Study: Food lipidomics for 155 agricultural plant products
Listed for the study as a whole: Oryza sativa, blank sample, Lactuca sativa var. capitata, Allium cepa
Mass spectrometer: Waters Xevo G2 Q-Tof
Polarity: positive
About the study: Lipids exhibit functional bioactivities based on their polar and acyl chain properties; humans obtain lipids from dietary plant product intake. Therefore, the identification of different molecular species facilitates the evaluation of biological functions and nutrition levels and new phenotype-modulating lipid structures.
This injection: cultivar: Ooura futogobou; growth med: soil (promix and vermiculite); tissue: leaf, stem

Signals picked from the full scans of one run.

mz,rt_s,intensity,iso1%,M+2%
893.5355,681,4.7e2,-,-
1262.1307,681,4.6e2,-,-
470.5026,681,6.4e2,-,-
171.1489,681,4.6e2,-,-
1498.5166,681,2.9e2,-,-
188.9570,681,7.6e2,-,-
125.1081,681,3.7e2,-,-
169.1327,682,7.0e2,-,-
920.8797,682,5.9e2,44,18
690.5071,682,1.2e3,37,-
714.4837,682,7.2e2,-,-
893.5479,682,5.6e2,-,-
758.5628,683,3.6e2,-,-
716.5285,683,5.3e2,-,-
167.0335,683,3.0e2,-,-
241.2057,683,3.3e2,-,-
714.5130,683,5.3e2,-,-
536.4414,684,4.3e2,-,-
894.5453,684,3.5e2,-,-
712.4875,684,5.6e2,49,-
715.5083,684,4.0e2,-,-
149.0159,685,3.2e2,-,-
169.1370,685,5.8e2,-,-
920.8790,685,3.1e2,-,-
782.5721,685,2.8e2,-,-
111.0922,686,3.8e2,-,-
188.9588,686,1.0e3,-,-
871.5701,686,9.3e2,-,-
129.1028,686,5.7e2,-,-
716.5147,686,3.8e2,-,-
890.8903,686,7.6e2,44,-
1195.1121,686,4.3e2,-,-
207.1607,686,3.6e2,-,-
691.5110,687,5.6e2,-,-
130.0466,687,2.8e2,-,-
392.2925,687,3.8e2,-,-
691.4955,687,5.5e2,-,-
169.1338,687,4.9e2,-,-
1196.1250,687,4.8e2,-,-
241.2052,687,4.4e2,-,-
890.9123,688,3.3e2,-,-
756.5538,688,3.0e2,-,-
118.0898,688,2.9e2,-,-
890.8789,688,5.0e2,-,-
1276.0949,688,3.4e2,-,-
190.9609,689,7.9e2,-,-
151.1227,689,4.2e2,-,-
575.5041,689,5.1e2,-,-
241.1997,689,3.4e2,-,-
715.4833,689,4.2e2,-,-
392.2797,689,3.2e2,-,-
1275.1030,689,3.0e2,-,-
111.0949,690,2.8e2,-,-
149.9364,690,5.1e2,-,-
125.1052,690,4.0e2,-,-
129.1069,690,3.4e2,-,-
719.4549,690,3.0e2,-,-
169.1351,690,7.6e2,-,-
714.5028,690,1.2e3,-,-
111.0927,691,5.5e2,-,-
171.1491,691,3.6e2,-,-
130.0506,691,2.9e2,-,-
697.4629,691,5.7e2,-,-
712.4843,691,4.7e2,-,-
118.0864,691,2.9e2,-,-
795.7889,692,4.4e2,-,-
715.5045,692,3.7e2,-,-
149.9316,692,1.2e3,-,-
942.8836,692,4.5e2,-,-
392.2893,692,2.8e2,-,-
794.7705,692,4.4e2,-,-
691.5168,692,3.7e2,-,-
183.1540,692,3.6e2,-,-
713.4863,693,4.2e2,-,-
710.4742,693,3.0e2,-,-
942.9025,693,8.3e2,-,-
129.1047,693,4.2e2,-,-
155.1207,693,3.5e2,-,-
199.1712,693,3.0e2,-,-
111.0915,694,4.4e2,-,-
158.1555,694,2.9e2,-,-
129.1030,694,3.2e2,-,-
156.1404,694,3.2e2,-,-
410.3794,694,6.3e2,-,-
149.9334,695,1.0e3,-,-
190.9579,695,7.9e2,-,-
125.1084,695,4.3e2,-,-
943.9159,695,3.4e2,-,-
717.4491,695,3.2e2,-,-
392.2973,695,3.0e2,-,-
1275.0919,695,4.5e2,99,-
758.5656,695,4.3e2,-,-
139.1235,695,4.0e2,-,-
151.1251,695,5.3e2,-,-
1387.2796,695,3.9e2,-,-
872.5899,696,7.0e2,-,-
207.1604,696,3.6e2,-,-
688.4809,696,5.1e2,28,-
241.2023,696,4.4e2,-,-
893.5390,696,4.1e2,-,-
279.1553,696,3.1e2,-,-
188.2027,696,2.9e2,-,-
427.3757,696,3.5e2,-,-
695.4722,696,3.5e2,-,-
139.0440,696,2.9e2,-,-
690.5058,697,1.0e3,-,-
183.1534,697,3.4e2,-,-
695.4596,698,3.9e2,-,-
872.5609,698,5.4e2,-,-
199.1742,698,3.3e2,-,-
871.5661,698,6.9e2,61,-
716.5161,698,3.2e2,-,-
171.1452,699,3.9e2,-,-
715.5176,699,3.8e2,-,-
894.5514,699,6.9e2,-,-
688.4969,699,3.6e2,32,-
392.2899,700,4.5e2,-,-
892.5320,700,2.9e2,-,-
536.4283,700,3.7e2,-,-
872.5903,701,5.7e2,-,-
234.0493,701,4.1e2,-,-
893.5448,701,3.8e2,-,-
125.1064,701,3.6e2,-,-
871.5729,701,8.0e2,-,-
169.1347,701,6.6e2,-,-
111.0908,701,3.7e2,-,-
128.1063,701,3.1e2,-,-
410.3917,701,3.4e2,-,-
153.1270,702,4.0e2,-,-
691.5124,702,3.4e2,-,-
167.0350,702,2.9e2,-,-
391.2849,702,1.2e3,-,-
241.1969,702,4.9e2,-,-
149.9302,702,1.0e3,-,-
183.1503,702,3.5e2,-,-
169.1322,703,5.8e2,-,-
279.1535,703,3.2e2,-,-
690.4990,703,8.8e2,-,-
719.4559,703,5.3e2,-,-
147.9320,703,1.2e3,-,-
712.5006,703,5.0e2,-,-
188.9573,703,8.8e2,-,-
872.5793,704,4.8e2,-,-
714.5165,704,8.3e2,-,-
782.5675,704,3.2e2,-,-
207.1595,704,2.9e2,-,-
129.1056,704,4.6e2,-,-
691.5128,704,3.5e2,-,-
139.1196,704,3.2e2,-,-
167.0319,705,4.8e2,-,-
188.9552,705,8.9e2,-,-
190.9559,705,8.5e2,-,-
392.2820,705,4.2e2,-,-
128.1061,705,3.5e2,-,-
714.5058,706,1.0e3,43,-
575.5057,706,3.6e2,-,-
183.1443,706,3.2e2,-,-
114.0881,706,3.2e2,-,-
690.5129,707,7.6e2,-,-
872.5750,707,5.6e2,-,-
712.4870,707,5.3e2,53,-
241.2040,707,4.0e2,-,-
907.5340,707,3.6e2,-,-
691.5363,707,3.5e2,-,-
536.4464,707,3.0e2,-,-
697.4785,707,3.5e2,-,-
190.9580,708,8.6e2,-,-
128.1072,708,3.5e2,-,-
871.5757,708,9.3e2,-,-
409.3784,708,7.6e2,25,-
786.6053,708,7.6e2,-,-
241.1949,708,5.9e2,-,-
279.1583,708,3.8e2,-,-
695.4654,708,3.3e2,-,-
338.3485,708,3.3e2,-,-
688.5007,708,3.2e2,-,-
893.5699,709,3.1e2,-,-
183.1441,709,2.9e2,-,-
167.0285,709,4.4e2,-,-
800.8209,709,3.8e2,-,-
427.3748,709,3.9e2,-,-
878.8805,709,4.5e2,-,-
536.4352,709,3.9e2,17,-
156.1393,709,3.6e2,-,-
207.1572,710,3.3e2,-,-
183.1506,710,2.9e2,-,-
125.1039,710,2.8e2,-,-
129.1079,711,3.5e2,-,-
114.0889,711,3.1e2,-,-
873.5592,711,2.8e2,-,-
129.1023,711,3.5e2,-,-
690.5027,711,9.1e2,-,-
688.4954,711,2.8e2,-,-
125.1086,711,3.8e2,-,-
716.5382,711,3.4e2,-,-
782.5795,711,3.4e2,-,-
167.0348,711,3.3e2,-,-
188.9501,712,9.0e2,-,-
128.1062,712,4.5e2,-,-
712.4893,712,4.4e2,-,-
